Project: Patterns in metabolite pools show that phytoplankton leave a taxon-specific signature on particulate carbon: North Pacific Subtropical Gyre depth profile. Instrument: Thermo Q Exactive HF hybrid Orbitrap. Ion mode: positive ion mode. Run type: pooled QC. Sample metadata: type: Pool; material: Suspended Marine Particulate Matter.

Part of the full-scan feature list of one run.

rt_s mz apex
100 104.031 4.0e4
101 282.191 6.4e4
101 219.123 5.8e4
101 373.245 4.3e4
101 111.045 5.7e5
101 123.056 4.1e5
101 127.051 2.8e5
101 141.047 2.8e5
101 113.024 2.5e5
101 109.029 2.4e5
101 130.087 1.9e5
101 129.055 1.8e5
101 115.039 1.3e5
101 230.085 1.3e5
101 126.055 1.2e5
101 145.050 8.0e4
101 303.142 6.9e4
101 157.086 6.9e4
101 97.029 5.0e4
101 171.102 4.1e4
101 133.086 4.1e4
101 142.087 3.9e4
102 146.129 5.4e4
102 279.138 3.8e4
102 295.129 2.4e5
102 213.110 6.0e4
102 258.170 4.6e4
103 281.150 1.2e5
104 124.042 4.2e5
104 214.064 6.7e4
104 157.085 4.8e4
104 204.137 1.1e5
104 245.136 5.2e4
104 142.052 8.7e4
104 214.115 6.5e4
105 134.064 6.9e4
106 218.139 6.6e4
107 124.042 4.1e5
107 216.096 1.5e5
107 215.126 2.8e5
107 229.126 3.8e4
107 110.522 8.2e4
108 114.074 7.1e4
108 228.123 4.5e4
109 216.095 1.4e5
109 180.575 5.9e4
109 214.115 6.0e4
109 124.042 4.1e5
109 157.086 5.8e4
110 130.159 1.7e5
110 279.138 4.9e4
110 373.245 4.1e4
110 246.170 2.1e5
110 171.102 4.1e4
110 293.190 3.8e4
111 214.115 5.2e4
111 334.685 4.6e4
112 124.042 3.6e5
112 136.062 2.9e5
112 259.100 2.2e5
112 197.081 7.5e4
113 210.998 8.8e4
113 180.575 5.3e4
113 385.111 1.7e5
113 407.093 9.1e4
113 167.034 4.5e4
113 110.522 9.4e4
114 111.045 2.8e5
114 113.024 2.8e5
114 141.047 1.5e5
114 200.038 6.5e4
114 183.102 5.6e4
114 209.154 4.0e4
115 110.522 7.6e4
115 192.093 4.8e4
115 208.116 5.2e5
115 191.090 4.8e5
115 259.115 1.1e5
115 218.139 5.6e4
115 325.140 4.8e4
115 209.120 4.4e4
115 171.102 3.9e4
116 159.092 1.0e5
116 221.092 5.1e4
116 275.147 5.0e4
116 157.086 4.5e4
116 146.060 2.0e5
116 227.079 1.1e5
116 144.081 8.4e4
116 130.065 8.3e4
116 132.081 6.3e4
116 249.061 5.1e4
116 237.087 4.7e4
117 227.176 9.1e4
117 203.082 5.3e4
117 157.086 4.0e4
118 318.203 4.1e4
119 180.575 5.1e4
119 173.081 4.6e4
120 246.170 7.2e4
